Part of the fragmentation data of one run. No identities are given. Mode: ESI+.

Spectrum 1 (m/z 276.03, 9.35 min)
234.883 999
258.132 304
258.928 220
240.191 108
204.197 84
227.863 79
198.141 79
231.978 65
172.973 61
104.052 58
196.885 58
252.978 52
193.204 50
143.117 50
205.173 42

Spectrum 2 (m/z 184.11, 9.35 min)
101.967 999
163.198 300
166.127 264
156.073 247
127.943 209
126.120 71
138.985 59

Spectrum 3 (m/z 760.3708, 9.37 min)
671.190 999
383.271 264
572.113 245
546.265 212
685.176 135
742.243 101
653.248 61
475.023 56

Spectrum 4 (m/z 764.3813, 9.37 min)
487.194 999
486.134 628
469.191 370
468.246 206
280.097 191
458.544 169
459.414 156
355.984 137
628.474 83
734.505 83
414.294 83
327.110 76
729.029 72
538.193 72
470.391 55
746.492 54
279.273 52
441.066 51
438.295 51
343.282 47
374.236 44
650.830 44

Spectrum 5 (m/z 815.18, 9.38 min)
634.053 999
481.293 708
796.365 621
797.570 546
451.355 482
654.381 374
656.447 340
644.453 251
539.402 216
739.126 214
614.611 178
668.196 155
742.635 135
685.635 115
520.083 65
770.083 48

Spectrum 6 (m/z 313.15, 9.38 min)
120.095 999
295.086 327
267.043 270
166.002 261
271.866 147
205.019 121
268.091 97
295.799 94
289.777 91
232.195 89
251.296 56
252.852 53
102.887 51
263.238 43
276.982 43

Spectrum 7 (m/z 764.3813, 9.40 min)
486.217 999
468.272 437
355.016 188
440.152 171
279.044 140
458.247 107
392.255 62
585.972 46
692.146 45
696.540 43
557.436 41
354.432 41

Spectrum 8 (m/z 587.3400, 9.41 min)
470.309 999
385.300 808
569.316 760
413.250 536
541.213 299
425.030 269
488.366 233
300.369 232
403.110 229
577.671 210
558.539 179
355.186 144
244.134 130
521.850 125
523.778 121
201.100 115
369.380 115
442.283 112
378.323 108
327.351 98
551.142 97
532.785 83
438.241 81
460.287 80
341.371 72
564.697 71
426.840 67
357.414 65

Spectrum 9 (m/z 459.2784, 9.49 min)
177.093 999
371.127 969
132.998 893
415.168 843
221.092 771
353.087 418
265.120 403
327.139 380
441.066 351
309.084 321
450.325 182
283.241 174
397.159 139
412.978 116
416.836 84
175.131 83
417.655 82
449.808 71
195.148 65
428.320 59
423.979 57
439.889 55
239.184 52
215.078 50
388.301 45
385.085 44

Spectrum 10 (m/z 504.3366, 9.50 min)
460.164 999
459.130 195
461.480 110
229.201 87
263.215 78
496.155 68
487.701 63
372.020 52
408.212 49
423.233 43

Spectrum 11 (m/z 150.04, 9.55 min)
122.038 999
133.062 596
131.967 455
141.977 380
108.970 356
105.016 326
123.035 293
104.089 224
113.897 217
139.953 187
141.137 174
138.988 138
88.044 125
93.902 114
108.026 70

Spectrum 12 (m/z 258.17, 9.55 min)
240.090 999
240.983 844
213.136 513
248.727 410
171.163 212
175.033 205
190.161 186
230.058 184
217.073 151
238.925 141
152.057 126
81.096 117
237.027 107
198.022 91
199.040 77
126.028 70
127.081 68
145.134 53
228.959 44
114.129 44

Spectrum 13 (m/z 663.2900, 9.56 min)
654.318 999
645.617 954
576.006 525
627.197 502
532.261 480
653.731 384
475.246 324
576.570 288
604.797 273
547.479 260
527.570 248
431.063 247
513.921 237
461.080 209
240.262 191
344.748 169
403.040 165
460.030 153
573.996 147
530.368 137
603.788 135
582.116 115
644.997 107
574.530 100
476.861 92
570.530 91
498.137 84
513.293 60

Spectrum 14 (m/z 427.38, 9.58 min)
269.068 999
409.232 348
129.005 272
287.037 270
348.186 79
391.177 70
365.005 57
251.117 56
368.884 45
337.156 42

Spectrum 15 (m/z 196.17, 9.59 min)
154.886 999
179.066 832
178.182 650
161.075 363
114.094 322
154.029 291
150.104 255
167.972 241
137.052 172
94.872 159
151.084 106
132.855 81
139.054 80
149.125 72
83.951 68
134.072 49
172.825 43

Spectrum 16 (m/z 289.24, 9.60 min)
247.902 999
271.073 679
242.880 325
247.126 322
253.200 126
174.118 119
244.066 118
190.146 113
183.153 111
272.233 105
158.855 91
122.932 90
224.995 76
217.178 71
189.113 60
164.842 59
184.953 43
191.191 42
198.874 41

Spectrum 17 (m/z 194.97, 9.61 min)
153.838 999
134.983 211
176.980 112
137.996 69
133.038 62
152.913 41

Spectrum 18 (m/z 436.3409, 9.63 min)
392.075 999
391.031 334
418.956 117
395.935 59
400.739 57
379.241 48

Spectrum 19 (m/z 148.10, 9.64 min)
71.957 999
135.857 867
119.137 518
85.992 480
88.068 325
90.863 260
129.924 249

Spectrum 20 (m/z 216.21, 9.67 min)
197.885 999
174.892 687
199.090 299
169.998 215
195.117 164
171.218 132
201.910 71
185.040 66
203.981 43
153.926 42

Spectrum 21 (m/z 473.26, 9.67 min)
427.103 999
340.991 517
342.003 278
455.395 254
385.383 227
322.958 214
454.812 186
454.145 172
243.223 155
367.332 147
431.013 145
340.284 136
279.066 133
176.992 129
371.250 97
326.834 95
413.174 92
245.090 87
220.973 86
416.139 85
456.201 80
325.056 79
234.964 77
464.173 75
297.219 74
437.511 72
428.952 69
231.255 63

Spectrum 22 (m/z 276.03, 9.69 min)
258.065 999
240.824 869
259.221 678
233.862 434
197.035 380
258.710 258
256.970 252
232.097 232
229.852 228
252.849 227
180.897 194
261.159 185
142.998 145
215.215 139
230.863 131
216.797 123
159.207 110
160.968 101
251.954 70
233.133 52
219.962 46

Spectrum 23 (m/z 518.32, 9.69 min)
473.211 999
500.867 457
334.064 307
500.061 187
455.363 161
291.006 134
369.035 108
263.014 104
367.050 99
429.432 79
508.832 70
283.113 57
387.174 53
483.236 49
410.906 47
498.110 45
356.752 41
428.706 41

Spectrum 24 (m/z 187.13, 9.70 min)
145.814 999
124.848 365
169.004 319
142.946 293
114.871 211
87.995 76
163.822 49

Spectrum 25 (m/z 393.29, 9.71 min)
148.975 999
375.081 977
150.946 898
150.042 512
281.129 484
383.412 355
168.077 307
312.058 285
166.841 280
279.956 270
197.043 270
376.358 261
351.887 250
188.158 237
203.919 204
363.114 190
286.894 170
262.069 168
348.328 159
322.095 133
347.052 124
333.343 121
189.042 90
329.087 78
338.026 75
359.969 68
312.885 59
264.865 40

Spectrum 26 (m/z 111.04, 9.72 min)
82.925 999
100.041 203
88.043 101
92.949 71

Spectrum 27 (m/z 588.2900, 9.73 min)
570.195 999
391.056 998
552.948 899
552.103 561
543.366 404
373.272 301
535.421 262
393.318 256
355.283 244
469.988 175
527.470 146
456.175 140
429.409 118
454.096 108
560.652 104
327.087 98
337.285 92
579.288 70
541.788 67
459.026 57
197.117 55
385.277 53

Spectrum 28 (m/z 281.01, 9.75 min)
263.195 999
235.009 490
204.989 260
218.950 239
227.103 175
206.054 168
245.074 162
147.061 149
166.966 146
222.190 114
88.958 108
160.802 106
265.030 100
262.237 99
271.181 95
123.017 77
165.108 75
100.927 58
169.040 57
281.007 51
199.035 50
135.092 50
119.953 50
210.157 50
173.194 50
131.119 50
275.113 40

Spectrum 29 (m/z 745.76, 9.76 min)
736.517 999
692.248 791
501.155 772
483.428 477
355.182 449
591.839 370
539.421 335
445.408 305
525.240 279
710.080 260
726.739 256
461.364 250
638.111 235
640.418 178
728.213 135
510.362 99
383.250 58
656.250 50

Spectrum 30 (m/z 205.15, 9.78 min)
187.013 999
184.237 887
177.130 650
164.108 558
187.933 558
161.067 438
117.994 420
194.055 399
120.985 391
190.897 348
115.078 305
170.074 296
158.849 289
168.984 212
102.029 195
148.816 176
179.046 164
95.037 125
151.887 120
203.120 97
163.204 95
159.944 85
90.950 81
190.027 75
118.862 69
135.046 60
122.000 41

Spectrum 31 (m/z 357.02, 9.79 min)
339.936 999
339.198 876
338.251 535
310.848 471
350.732 362
333.775 334
315.704 298
210.257 272
293.097 249
297.241 173
322.068 148
192.066 134
236.198 128
157.824 109
274.128 93
265.234 92
249.213 90
309.951 84
275.040 81
238.954 74
188.126 72
303.276 69
268.213 66
228.109 64
226.945 63
266.774 58
315.042 50
259.057 47

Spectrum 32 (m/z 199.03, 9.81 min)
96.961 999
82.929 981
157.925 970
121.059 550
106.992 519
80.889 503
93.016 438
68.958 437
94.993 421
110.948 401
128.052 383
99.984 371
114.006 302
125.012 280
71.891 245
181.077 211
66.905 191
180.139 174
163.150 163
135.018 162
109.000 151
98.050 134
70.937 124
124.089 121
139.048 119
83.920 115
156.032 105
122.038 82

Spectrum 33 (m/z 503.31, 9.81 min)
177.102 999
459.323 943
485.002 907
265.183 837
415.116 485
309.118 356
221.038 339
223.256 279
327.184 278
451.230 259
353.078 234
468.104 215
321.099 181
371.202 150
283.199 142
397.147 136
393.195 133
197.066 131
174.893 130
441.328 129
442.424 108
267.148 104
150.169 79
480.027 68
388.294 68
473.115 64
311.253 58
485.535 53

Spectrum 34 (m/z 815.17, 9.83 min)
696.474 999
795.140 469
791.148 468
633.122 186
752.285 172
796.225 138

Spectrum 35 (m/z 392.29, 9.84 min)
148.929 999
280.047 388
150.011 372
279.011 205
167.004 162
374.134 89
356.821 84
168.027 76
260.723 63

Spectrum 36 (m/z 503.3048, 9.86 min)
487.112 999
440.927 269
279.044 171
385.154 96
229.185 87
486.388 82
222.120 81
178.145 79
177.118 79
416.379 68
451.234 65
415.112 62
200.915 61
367.226 58
365.740 56
463.135 53
460.223 42
328.340 41

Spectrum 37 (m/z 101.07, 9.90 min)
59.851 999
58.973 290
82.945 105
91.428 97

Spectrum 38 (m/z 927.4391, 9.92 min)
649.268 999
631.241 596
650.132 300
667.057 180
746.246 156
468.287 146
910.753 128
613.585 111
567.341 105
475.255 77
604.061 73
587.510 63
883.445 62
392.205 55
536.373 52
393.040 47

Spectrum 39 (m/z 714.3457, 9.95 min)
582.134 999
564.293 560
696.271 461
621.239 399
500.272 395
639.240 297
554.286 255
657.653 149
537.263 136
536.242 133
462.120 128
609.393 125
693.477 119
333.010 113
617.420 109
406.184 89
671.465 87
610.840 77
533.010 74
418.924 71
603.347 68
337.390 66
439.925 65
697.061 64
289.302 63
545.261 62
533.559 61
417.308 60

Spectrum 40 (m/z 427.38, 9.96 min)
269.057 999
287.288 212
409.223 198
129.025 185
380.989 175
391.023 143
385.940 138
286.746 133
243.208 112
409.896 101
415.262 69
251.173 60
301.323 59
216.913 54
147.013 49
230.227 47
150.160 42

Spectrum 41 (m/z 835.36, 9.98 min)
573.229 999
555.279 374
562.191 152
775.843 86
544.895 58
704.323 54

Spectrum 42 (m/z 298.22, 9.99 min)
281.121 999
253.191 259
280.242 223
256.822 155
263.012 57
285.084 49

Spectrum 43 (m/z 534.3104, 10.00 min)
518.258 999
517.233 190
500.194 175
234.973 42

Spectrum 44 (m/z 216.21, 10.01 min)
197.984 999
174.875 544
199.021 356
171.007 124
169.995 112
94.956 59

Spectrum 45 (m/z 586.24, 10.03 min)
421.155 999
557.076 631
569.761 597
568.081 583
550.628 555
485.157 495
542.394 441
521.400 371
533.784 324
369.148 290
568.704 242
415.955 183
246.951 105
225.043 98
444.041 97
488.131 91
306.000 63
358.333 56
383.167 41

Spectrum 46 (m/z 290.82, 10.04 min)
245.033 999
272.211 957
249.255 776
250.102 680
228.218 541
255.136 408
273.126 382
204.128 359
130.037 247
269.195 219
274.116 197
110.908 196
135.982 189
246.281 181
276.211 130
227.277 105
189.030 98
237.293 94
266.878 89
221.117 80
206.029 70
267.952 67
152.874 63
231.045 57

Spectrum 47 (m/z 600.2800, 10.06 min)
565.167 999
564.240 678
469.305 659
547.285 257
531.499 253
451.284 225
453.220 214
538.646 202
484.212 196
458.282 189
372.870 165
581.990 165
487.099 163
544.792 151
526.239 147
582.492 143
359.095 134
402.868 122
590.752 116
385.163 108
460.448 105
463.385 94
545.998 94
450.405 63
458.870 59
470.365 50
528.194 45

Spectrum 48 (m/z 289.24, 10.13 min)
271.079 999
247.866 450
145.108 219
202.014 145
187.049 130
242.786 129
231.199 116
272.277 111
244.301 100
195.247 73
192.988 66
233.206 56
224.032 53
220.853 51
208.873 47

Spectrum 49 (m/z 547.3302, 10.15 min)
177.031 999
221.142 937
503.331 801
511.101 718
459.322 556
397.232 448
175.024 404
529.044 378
265.220 344
440.937 343
159.101 291
415.202 264
353.068 261
267.221 255
308.890 200
219.250 194
538.498 183
481.103 169
529.676 151
223.260 148
157.164 139
399.201 137
485.230 121
241.933 102
435.348 97
320.257 89
413.397 85
505.172 77

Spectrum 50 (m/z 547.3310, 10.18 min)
531.229 999
504.169 255
459.274 250
221.185 215
503.414 205
177.121 191
441.157 191
416.218 149
353.031 140
263.127 140
308.928 134
460.211 133
484.762 132
452.072 126
485.347 109
530.200 105
429.278 85
476.317 80
454.294 73
371.010 57
433.282 55
177.938 54
265.245 47
417.120 47
442.158 44
402.090 43
309.865 42
411.142 40

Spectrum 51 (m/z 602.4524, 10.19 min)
491.106 999
179.890 635
542.839 422
471.252 401
479.283 328
358.322 316
201.080 308
517.757 300
471.779 277
584.447 218
505.128 201
260.949 154
374.206 153
488.208 136
548.120 107
443.000 73
455.167 46

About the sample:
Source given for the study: sea water
Instrument: TSQ Vantage (Thermo Scientific)
Setting: coastal bay, surface water
Material: surface seawater
Method: reverse phase LC, TSQ Vantage SRM, ESI
Project: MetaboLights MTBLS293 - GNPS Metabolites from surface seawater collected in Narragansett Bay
